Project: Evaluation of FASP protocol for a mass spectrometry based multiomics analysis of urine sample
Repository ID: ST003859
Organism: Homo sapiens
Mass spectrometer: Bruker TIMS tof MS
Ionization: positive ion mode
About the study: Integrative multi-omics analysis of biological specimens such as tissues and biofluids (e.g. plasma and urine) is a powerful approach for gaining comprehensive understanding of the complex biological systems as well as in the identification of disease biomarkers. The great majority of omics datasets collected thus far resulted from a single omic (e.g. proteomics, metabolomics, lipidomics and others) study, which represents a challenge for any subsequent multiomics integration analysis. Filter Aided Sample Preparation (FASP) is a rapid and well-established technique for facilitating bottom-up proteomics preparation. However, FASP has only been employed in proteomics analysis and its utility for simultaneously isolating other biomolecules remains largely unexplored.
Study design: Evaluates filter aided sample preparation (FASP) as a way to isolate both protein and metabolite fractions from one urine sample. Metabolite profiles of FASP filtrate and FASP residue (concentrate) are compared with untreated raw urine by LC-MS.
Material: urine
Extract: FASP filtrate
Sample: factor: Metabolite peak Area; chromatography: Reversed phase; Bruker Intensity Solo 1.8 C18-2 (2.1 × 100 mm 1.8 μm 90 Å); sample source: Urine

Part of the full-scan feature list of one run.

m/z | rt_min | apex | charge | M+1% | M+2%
315.155 | 7.75 | 3.7e3 | - | - | -
199.094 | 7.75 | 3.1e3 | - | - | -
125.094 | 7.75 | 2.8e3 | - | - | -
197.078 | 7.75 | 2.5e3 | - | - | -
395.128 | 7.76 | 3.8e3 | - | - | -
181.083 | 7.76 | 3.0e3 | - | - | -
245.125 | 7.76 | 2.7e3 | - | - | -
333.165 | 7.76 | 2.3e3 | - | - | -
183.099 | 7.76 | 2.1e3 | - | - | -
431.092 | 7.77 | 5.6e3 | - | - | -
137.058 | 7.77 | 4.7e3 | 1 | 15 | -
370.217 | 7.77 | 4.0e3 | 1 | 35 | -
392.151 | 7.77 | 3.6e3 | - | - | -
235.130 | 7.77 | 2.8e3 | - | - | -
143.105 | 7.77 | 2.4e3 | - | - | -
268.115 | 7.78 | 4.3e3 | - | - | -
53.038 | 7.78 | 3.7e3 | - | - | -
151.073 | 7.78 | 3.6e3 | - | - | -
456.182 | 7.78 | 2.5e3 | - | - | -
550.258 | 7.78 | 2.2e3 | - | - | -
469.163 | 7.78 | 1.9e3 | - | - | -
290.175 | 7.78 | 1.8e3 | - | - | -
240.120 | 7.79 | 8.9e3 | 1 | 18 | -
279.128 | 7.79 | 7.5e3 | 1 | 17 | -
129.064 | 7.79 | 4.8e3 | - | - | -
147.075 | 7.79 | 4.8e3 | 1 | 16 | -
193.084 | 7.79 | 4.6e3 | - | - | -
359.127 | 7.79 | 4.6e3 | - | - | -
253.140 | 7.79 | 4.3e3 | 1 | 27 | -
194.079 | 7.79 | 3.7e3 | 1 | 19 | -
297.144 | 7.79 | 3.7e3 | 1 | 28 | -
225.146 | 7.79 | 2.9e3 | - | - | -
164.035 | 7.79 | 2.2e3 | - | - | -
353.083 | 7.79 | 1.9e3 | - | - | -
269.146 | 7.80 | 9.5e3 | 1 | 17 | -
369.124 | 7.80 | 8.8e3 | 1 | 24 | -
130.063 | 7.80 | 6.0e3 | - | - | -
352.098 | 7.80 | 5.7e3 | - | - | -
316.124 | 7.80 | 3.2e3 | - | - | -
354.223 | 7.80 | 2.9e3 | 1 | 25 | -
509.196 | 7.80 | 2.7e3 | 1 | 27 | -
105.032 | 7.80 | 2.2e3 | - | - | -
218.079 | 7.80 | 2.2e3 | - | - | -
123.079 | 7.80 | 1.9e3 | - | - | -
305.107 | 7.81 | 3.5e3 | 1 | 18 | -
340.153 | 7.81 | 2.6e3 | 1 | 30 | -
198.050 | 7.81 | 1.8e3 | - | - | -
58.064 | 7.81 | 4.9e3 | - | - | -
507.251 | 7.81 | 2.7e3 | - | - | -
264.122 | 7.81 | 1.8e3 | - | - | -
343.218 | 7.82 | 5.1e3 | 1 | 27 | -
116.069 | 7.82 | 4.0e3 | - | - | -
342.260 | 7.82 | 3.7e3 | 1 | 31 | -
265.115 | 7.82 | 2.7e3 | 1 | 26 | -
300.086 | 7.82 | 2.3e3 | - | - | -
301.172 | 7.83 | 2.9e3 | 1 | 29 | -
394.192 | 7.83 | 2.5e3 | 1 | 26 | -
167.104 | 7.83 | 1.9e3 | - | - | -
411.159 | 7.83 | 1.7e3 | - | - | -
299.124 | 7.84 | 2.5e3 | - | - | -
350.155 | 7.85 | 7.3e3 | 1 | 20 | 34
376.182 | 7.85 | 3.8e3 | 1 | 26 | -
358.218 | 7.85 | 3.1e3 | 1 | 17 | -
187.114 | 7.85 | 1.7e3 | - | - | -
349.085 | 7.85 | 1.7e3 | - | - | -
55.054 | 7.86 | 7.7e3 | - | - | -
449.226 | 7.86 | 7.1e3 | 1 | 22 | 10
626.200 | 7.86 | 3.7e3 | 1 | 32 | -
329.155 | 7.86 | 3.1e3 | - | - | -
427.152 | 7.86 | 2.5e3 | - | - | -
111.079 | 7.86 | 2.3e3 | - | - | -
318.223 | 7.87 | 4.5e3 | 1 | 28 | -
494.196 | 7.87 | 3.5e3 | - | - | -
297.087 | 7.87 | 3.4e3 | 1 | 22 | -
311.193 | 7.87 | 2.8e3 | - | - | -
239.086 | 7.87 | 2.6e3 | - | - | -
315.118 | 7.87 | 2.6e3 | - | - | -
293.135 | 7.87 | 2.0e3 | - | - | -
83.085 | 7.88 | 7.8e3 | - | - | -
311.145 | 7.88 | 3.9e3 | - | - | -
387.158 | 7.88 | 3.2e3 | - | - | -
399.121 | 7.88 | 2.7e3 | - | - | -
76.038 | 7.88 | 2.6e3 | - | - | -
259.141 | 7.88 | 2.2e3 | - | - | -
346.254 | 7.88 | 2.0e3 | 1 | 36 | -
185.115 | 7.88 | 1.7e3 | - | - | -
208.092 | 7.89 | 4.6e3 | - | - | -
306.166 | 7.89 | 3.7e3 | 1 | 26 | -
193.120 | 7.89 | 2.0e3 | - | - | -
195.099 | 7.89 | 1.8e3 | - | - | -
229.188 | 7.90 | 1.9e3 | - | - | -
267.119 | 7.91 | 6.3e3 | 1 | 20 | -
473.193 | 7.91 | 3.0e3 | - | - | -
202.141 | 7.91 | 2.8e3 | - | - | -
271.151 | 7.91 | 2.0e3 | - | - | -
263.088 | 7.91 | 1.9e3 | - | - | -
509.233 | 7.92 | 3.9e3 | 1 | 29 | -
491.221 | 7.92 | 1.9e3 | 1 | 42 | -
303.155 | 7.93 | 7.9e3 | 1 | 32 | -
237.182 | 7.93 | 4.2e3 | - | - | -
100.074 | 7.93 | 4.1e3 | - | - | -
385.142 | 7.93 | 3.7e3 | - | - | -
315.191 | 7.93 | 2.8e3 | - | - | -
94.031 | 7.93 | 1.8e3 | - | - | -
313.176 | 7.93 | 1.8e3 | - | - | -
452.241 | 7.94 | 3.7e3 | 1 | 27 | -
393.111 | 7.94 | 2.2e3 | - | - | -
428.150 | 7.94 | 1.7e3 | - | - | -
264.159 | 7.95 | 2.1e3 | - | - | -
301.115 | 7.95 | 1.8e3 | - | - | -
471.214 | 7.96 | 4.6e3 | 1 | 33 | -
60.080 | 7.96 | 4.4e3 | - | - | -
537.154 | 7.96 | 4.2e3 | 1 | 34 | -
265.140 | 7.96 | 3.5e3 | 1 | 28 | -
399.161 | 7.96 | 2.7e3 | - | - | -
327.154 | 7.96 | 2.0e3 | - | - | -
463.152 | 7.96 | 1.8e3 | 1 | 41 | -
286.675 | 7.97 | 7.4e3 | - | - | -
223.094 | 7.97 | 6.9e3 | 1 | 17 | -
219.099 | 7.97 | 5.0e3 | - | - | -
508.238 | 7.97 | 4.7e3 | - | - | -
85.027 | 7.97 | 4.7e3 | - | - | -
502.279 | 7.97 | 4.2e3 | 1 | 34 | -
559.135 | 7.97 | 3.0e3 | - | - | -
483.141 | 7.97 | 2.8e3 | 1 | 25 | -
286.688 | 7.97 | 1.7e3 | - | - | -
479.185 | 7.98 | 8.7e3 | - | - | -
247.130 | 7.98 | 2.7e3 | - | - | -
453.181 | 7.98 | 2.3e3 | - | - | -
252.120 | 7.98 | 2.1e3 | 1 | 30 | -
107.048 | 7.98 | 1.8e3 | - | - | -
537.189 | 7.98 | 1.8e3 | - | - | -
291.128 | 7.99 | 4.6e3 | - | - | -
501.167 | 7.99 | 4.1e3 | 1 | 33 | 14
473.226 | 7.99 | 3.8e3 | 1 | 26 | -
237.109 | 7.99 | 3.7e3 | 1 | 20 | -
121.027 | 7.99 | 3.4e3 | - | - | -
309.223 | 7.99 | 3.0e3 | 1 | 16 | -
273.164 | 7.99 | 3.0e3 | - | - | -
416.296 | 7.99 | 2.2e3 | - | - | -
196.058 | 7.99 | 2.1e3 | - | - | -
311.138 | 7.99 | 2.1e3 | - | - | -
485.254 | 7.99 | 1.9e3 | 1 | 38 | -
316.208 | 8.01 | 7.7e3 | 1 | 24 | -
345.202 | 8.01 | 3.4e3 | 1 | 28 | -
569.173 | 8.01 | 3.2e3 | - | - | -
123.079 | 8.01 | 3.0e3 | - | - | -
393.143 | 8.03 | 1.7e3 | - | - | -
177.162 | 8.04 | 2.3e3 | - | - | -
59.049 | 8.04 | 1.8e3 | - | - | -
245.089 | 8.04 | 2.1e3 | - | - | -
262.104 | 8.04 | 1.8e3 | 1 | 29 | -
379.097 | 8.04 | 1.8e3 | 1 | 30 | -
213.182 | 8.04 | 1.7e3 | - | - | -
449.102 | 8.05 | 6.1e3 | 1 | 29 | -
262.234 | 8.05 | 5.1e3 | 1 | 18 | -
329.119 | 8.05 | 4.4e3 | - | - | -
257.146 | 8.05 | 2.6e3 | - | - | -
293.098 | 8.05 | 2.6e3 | 1 | 30 | -
357.111 | 8.05 | 2.0e3 | - | - | -
287.143 | 8.06 | 6.6e3 | - | - | -
191.141 | 8.06 | 4.6e3 | 1 | 16 | -
273.072 | 8.06 | 4.4e3 | 1 | 20 | -
209.151 | 8.06 | 3.7e3 | - | - | -
347.180 | 8.06 | 3.2e3 | 1 | 23 | -
389.212 | 8.06 | 2.3e3 | - | - | -
407.162 | 8.06 | 2.0e3 | - | - | -
153.089 | 8.07 | 2.2e3 | - | - | -
192.099 | 8.07 | 2.2e3 | - | - | -
385.181 | 8.08 | 5.0e3 | 1 | 24 | -
412.185 | 8.08 | 2.8e3 | 1 | 26 | -
145.030 | 8.08 | 1.9e3 | - | - | -
271.023 | 8.08 | 1.8e3 | - | - | -
289.034 | 8.09 | 8.9e3 | 1 | 16 | -
350.156 | 8.09 | 4.1e3 | - | - | -
229.014 | 8.09 | 4.0e3 | - | - | -
254.136 | 8.09 | 3.0e3 | - | - | -
279.128 | 8.09 | 2.5e3 | - | - | -
268.123 | 8.09 | 2.0e3 | - | - | -
278.102 | 8.09 | 2.0e3 | - | - | -
372.233 | 8.10 | 5.4e3 | 1 | 29 | -
306.166 | 8.10 | 2.5e3 | 1 | 28 | -
351.101 | 8.11 | 3.1e3 | 1 | 21 | -
311.016 | 8.11 | 2.4e3 | - | - | -
198.110 | 8.11 | 1.7e3 | - | - | -
192.071 | 8.12 | 5.3e3 | - | - | -
523.247 | 8.12 | 5.0e3 | 1 | 33 | 17
234.204 | 8.12 | 4.1e3 | 1 | 16 | -
231.061 | 8.12 | 3.2e3 | - | - | -
381.113 | 8.12 | 3.2e3 | - | - | -
447.191 | 8.12 | 2.9e3 | 1 | 24 | -
432.342 | 8.12 | 2.6e3 | 1 | 39 | -
426.200 | 8.12 | 2.2e3 | - | - | -
208.094 | 8.12 | 2.1e3 | - | - | -
269.134 | 8.12 | 2.0e3 | - | - | -
90.054 | 8.12 | 2.0e3 | - | - | -
233.089 | 8.12 | 1.7e3 | - | - | -
130.048 | 8.13 | 6.3e3 | - | - | -
69.033 | 8.13 | 1.9e3 | - | - | -
305.108 | 8.13 | 1.9e3 | - | - | -
261.127 | 8.13 | 1.8e3 | - | - | -
293.142 | 8.14 | 6.2e3 | 1 | 16 | 19
129.064 | 8.14 | 6.1e3 | 1 | 14 | -
147.075 | 8.14 | 5.4e3 | 1 | 14 | -
358.254 | 8.14 | 4.0e3 | 1 | 33 | -
305.182 | 8.14 | 2.7e3 | - | - | -
391.095 | 8.14 | 2.4e3 | - | - | -
599.393 | 8.14 | 1.9e3 | 1 | 28 | -
483.141 | 8.15 | 7.5e3 | 1 | 24 | -
171.136 | 8.15 | 4.2e3 | 1 | 18 | -
46.065 | 8.15 | 3.0e3 | - | - | -
297.087 | 8.15 | 2.5e3 | - | - | -
253.151 | 8.15 | 2.0e3 | - | - | -
342.223 | 8.15 | 2.0e3 | - | - | -
285.129 | 8.16 | 6.9e3 | 1 | 17 | -
369.147 | 8.16 | 5.8e3 | 1 | 22 | -
249.109 | 8.16 | 4.9e3 | 1 | 20 | -
347.166 | 8.16 | 4.2e3 | - | - | -
207.099 | 8.16 | 4.0e3 | - | - | -
153.125 | 8.16 | 3.6e3 | - | - | -
455.149 | 8.16 | 3.3e3 | 1 | 29 | -
329.155 | 8.16 | 2.6e3 | 1 | 25 | -
473.193 | 8.16 | 2.3e3 | - | - | -
337.085 | 8.16 | 2.1e3 | - | - | -
475.242 | 8.17 | 4.9e3 | - | - | -
268.133 | 8.17 | 4.6e3 | - | - | -
385.108 | 8.17 | 4.2e3 | - | - | -
242.136 | 8.17 | 3.3e3 | 1 | 24 | -
229.140 | 8.17 | 3.2e3 | - | - | -
197.126 | 8.17 | 2.8e3 | - | - | -
450.225 | 8.17 | 2.7e3 | 1 | 34 | -
235.055 | 8.17 | 2.4e3 | - | - | -
421.155 | 8.17 | 1.9e3 | - | - | -
115.037 | 8.17 | 1.9e3 | - | - | -
407.089 | 8.17 | 1.8e3 | 1 | 30 | -
413.210 | 8.17 | 1.8e3 | - | - | -
225.120 | 8.17 | 1.7e3 | - | - | -
266.099 | 8.18 | 9.0e3 | 1 | 15 | -
209.078 | 8.19 | 6.2e3 | - | - | -
213.157 | 8.19 | 5.1e3 | - | - | -
281.144 | 8.19 | 4.2e3 | 1 | 18 | -
193.083 | 8.19 | 4.0e3 | - | - | -
163.073 | 8.19 | 3.7e3 | - | - | -
349.085 | 8.20 | 4.8e3 | 1 | 28 | -
387.158 | 8.20 | 4.4e3 | 1 | 25 | -
189.146 | 8.20 | 2.1e3 | - | - | -
285.181 | 8.20 | 2.1e3 | - | - | -
119.047 | 8.20 | 1.7e3 | - | - | -
269.186 | 8.20 | 1.7e3 | - | - | -
303.191 | 8.21 | 5.4e3 | - | - | -
249.119 | 8.21 | 5.1e3 | - | - | -
134.095 | 8.21 | 4.8e3 | - | - | -
162.089 | 8.21 | 4.3e3 | 1 | 17 | -
221.125 | 8.21 | 1.7e3 | - | - | -
508.175 | 8.22 | 5.1e3 | - | - | -
308.149 | 8.22 | 3.8e3 | - | - | -
91.053 | 8.22 | 3.2e3 | - | - | -
422.223 | 8.22 | 2.1e3 | 1 | 35 | -
701.484 | 8.23 | 8.6e3 | 1 | 38 | 9
257.187 | 8.23 | 1.9e3 | - | - | -
443.149 | 8.24 | 4.1e3 | - | - | -
407.129 | 8.24 | 2.2e3 | 1 | 32 | -
481.126 | 8.24 | 1.8e3 | - | - | -
283.114 | 8.24 | 1.7e3 | - | - | -
425.139 | 8.25 | 4.4e3 | 1 | 29 | -
221.077 | 8.25 | 2.5e3 | - | - | -
169.084 | 8.25 | 1.8e3 | - | - | -
551.242 | 8.25 | 1.7e3 | - | - | -
151.073 | 8.26 | 2.7e3 | - | - | -
187.130 | 8.26 | 2.0e3 | - | - | -
416.310 | 8.27 | 8.7e3 | 1 | 33 | -
181.084 | 8.27 | 3.2e3 | - | - | -
302.099 | 8.27 | 2.6e3 | 1 | 34 | -
513.130 | 8.28 | 8.2e3 | 1 | 27 | -
491.148 | 8.28 | 7.9e3 | 1 | 30 | 10
276.724 | 8.28 | 6.2e3 | 2 | 34 | -
351.246 | 8.28 | 4.3e3 | 2 | 49 | -
322.197 | 8.28 | 2.9e3 | - | - | -
331.250 | 8.28 | 2.8e3 | 2 | 58 | -
349.196 | 8.28 | 2.8e3 | 1 | 28 | -
223.094 | 8.28 | 2.8e3 | - | - | -
261.109 | 8.28 | 2.6e3 | - | - | -
360.270 | 8.28 | 2.4e3 | 1 | 32 | -
149.058 | 8.28 | 2.3e3 | - | - | -
123.042 | 8.28 | 2.3e3 | - | - | -
551.180 | 8.28 | 2.0e3 | - | - | -
504.201 | 8.29 | 6.8e3 | 1 | 25 | -
205.083 | 8.29 | 6.1e3 | - | - | -
301.114 | 8.29 | 5.5e3 | 1 | 23 | -
393.143 | 8.29 | 5.0e3 | - | - | -
478.259 | 8.29 | 4.2e3 | 1 | 34 | -
265.103 | 8.29 | 3.0e3 | - | - | -
399.123 | 8.29 | 2.2e3 | - | - | -
346.255 | 8.29 | 1.9e3 | - | - | -
407.158 | 8.30 | 9.6e3 | 1 | 26 | -
509.157 | 8.30 | 8.7e3 | 1 | 23 | -
385.142 | 8.30 | 3.0e3 | - | - | -
345.114 | 8.30 | 2.3e3 | - | - | -
362.198 | 8.30 | 1.9e3 | - | - | -
461.222 | 8.31 | 3.8e3 | 1 | 29 | 13
183.099 | 8.31 | 1.9e3 | - | - | -
249.109 | 8.32 | 4.1e3 | - | - | -
477.256 | 8.32 | 2.7e3 | - | - | -
331.186 | 8.32 | 2.1e3 | - | - | -
342.223 | 8.32 | 2.1e3 | - | - | -
361.196 | 8.33 | 6.7e3 | - | - | -
449.248 | 8.33 | 3.3e3 | - | - | -
297.217 | 8.33 | 2.4e3 | 1 | 26 | -
416.347 | 8.34 | 2.4e3 | 1 | 35 | -
213.146 | 8.34 | 8.3e3 | 1 | 16 | -
387.196 | 8.34 | 7.5e3 | 1 | 26 | -
491.258 | 8.34 | 5.3e3 | 1 | 33 | -
527.276 | 8.34 | 3.2e3 | 1 | 37 | -
149.131 | 8.35 | 7.9e3 | 1 | 11 | -
424.212 | 8.35 | 5.3e3 | 1 | 20 | -
177.125 | 8.35 | 4.0e3 | - | - | -
255.208 | 8.35 | 2.3e3 | - | - | -
333.201 | 8.35 | 1.9e3 | - | - | -
325.161 | 8.35 | 1.8e3 | - | - | -
417.206 | 8.36 | 5.3e3 | 1 | 31 | -
353.155 | 8.36 | 2.9e3 | 1 | 29 | -
271.151 | 8.36 | 2.3e3 | - | - | -
76.038 | 8.36 | 2.2e3 | - | - | -
315.228 | 8.36 | 1.8e3 | - | - | -
229.141 | 8.36 | 1.8e3 | - | - | -
535.138 | 8.36 | 1.8e3 | - | - | -
292.114 | 8.37 | 7.8e3 | - | - | -
642.340 | 8.37 | 5.9e3 | 1 | 39 | -
457.199 | 8.37 | 4.1e3 | 1 | 26 | -
85.028 | 8.37 | 3.6e3 | - | - | -
233.116 | 8.37 | 3.2e3 | - | - | -
287.196 | 8.37 | 3.1e3 | - | - | -
332.185 | 8.37 | 2.7e3 | - | - | -
452.241 | 8.37 | 2.6e3 | 1 | 28 | -
498.229 | 8.37 | 2.1e3 | - | - | -
341.134 | 8.37 | 1.8e3 | - | - | -
241.177 | 8.38 | 6.5e3 | - | - | -
300.702 | 8.38 | 3.5e3 | - | - | -
497.232 | 8.38 | 3.2e3 | - | - | -
211.130 | 8.38 | 2.5e3 | - | - | -
139.110 | 8.38 | 2.1e3 | - | - | -
135.042 | 8.38 | 1.9e3 | - | - | -
235.166 | 8.40 | 1.8e3 | - | - | -
271.202 | 8.41 | 3.3e3 | - | - | -
517.128 | 8.41 | 3.1e3 | - | - | -
509.231 | 8.41 | 2.0e3 | 1 | 48 | -
409.146 | 8.41 | 1.8e3 | - | - | -
444.305 | 8.42 | 6.5e3 | 1 | 31 | -
468.199 | 8.42 | 6.3e3 | 1 | 38 | 12
223.166 | 8.42 | 4.5e3 | - | - | -
361.135 | 8.42 | 3.3e3 | 1 | 28 | -
342.260 | 8.42 | 1.9e3 | - | - | -
311.145 | 8.43 | 7.4e3 | - | - | -
363.212 | 8.43 | 5.6e3 | 1 | 32 | -
321.202 | 8.43 | 5.4e3 | 1 | 32 | -
304.114 | 8.43 | 3.5e3 | - | - | -
479.221 | 8.43 | 3.2e3 | - | - | -
519.214 | 8.43 | 3.2e3 | - | - | -
514.258 | 8.43 | 3.1e3 | 1 | 32 | -
593.325 | 8.43 | 2.9e3 | 1 | 47 | -
326.228 | 8.43 | 2.7e3 | 1 | 26 | -
237.182 | 8.43 | 2.6e3 | - | - | -
450.171 | 8.43 | 2.3e3 | 1 | 26 | -
169.120 | 8.44 | 3.4e3 | - | - | -
318.206 | 8.44 | 2.2e3 | - | - | -
213.088 | 8.44 | 2.0e3 | - | - | -
251.161 | 8.44 | 2.0e3 | - | - | -
557.264 | 8.44 | 1.8e3 | - | - | -
191.141 | 8.44 | 1.8e3 | - | - | -
81.069 | 8.45 | 9.7e3 | - | - | -
67.054 | 8.45 | 8.4e3 | - | - | -
285.181 | 8.45 | 8.3e3 | 1 | 19 | -
79.053 | 8.45 | 6.7e3 | - | - | -
43.017 | 8.45 | 6.5e3 | - | - | -
57.033 | 8.45 | 6.3e3 | - | - | -
257.186 | 8.45 | 6.3e3 | 1 | 15 | -
57.069 | 8.45 | 5.9e3 | - | - | -
45.033 | 8.45 | 4.8e3 | - | - | -
107.084 | 8.45 | 4.7e3 | - | - | -
149.094 | 8.45 | 4.5e3 | - | - | -
71.048 | 8.45 | 4.5e3 | - | - | -
135.115 | 8.45 | 4.4e3 | - | - | -
55.017 | 8.45 | 4.1e3 | - | - | -
95.084 | 8.45 | 3.8e3 | - | - | -
153.125 | 8.45 | 3.7e3 | - | - | -
71.085 | 8.45 | 3.7e3 | - | - | -
93.069 | 8.45 | 3.7e3 | - | - | -
131.048 | 8.45 | 3.4e3 | - | - | -
109.100 | 8.45 | 3.3e3 | - | - | -
139.110 | 8.45 | 2.9e3 | - | - | -
65.038 | 8.45 | 2.9e3 | - | - | -
165.089 | 8.45 | 2.7e3 | - | - | -
253.192 | 8.45 | 2.4e3 | - | - | -
159.115 | 8.45 | 2.4e3 | - | - | -
149.058 | 8.45 | 2.4e3 | - | - | -
281.170 | 8.45 | 2.4e3 | - | - | -
141.126 | 8.45 | 2.4e3 | - | - | -
131.084 | 8.45 | 2.4e3 | - | - | -
137.058 | 8.45 | 2.4e3 | - | - | -
141.017 | 8.45 | 2.3e3 | - | - | -
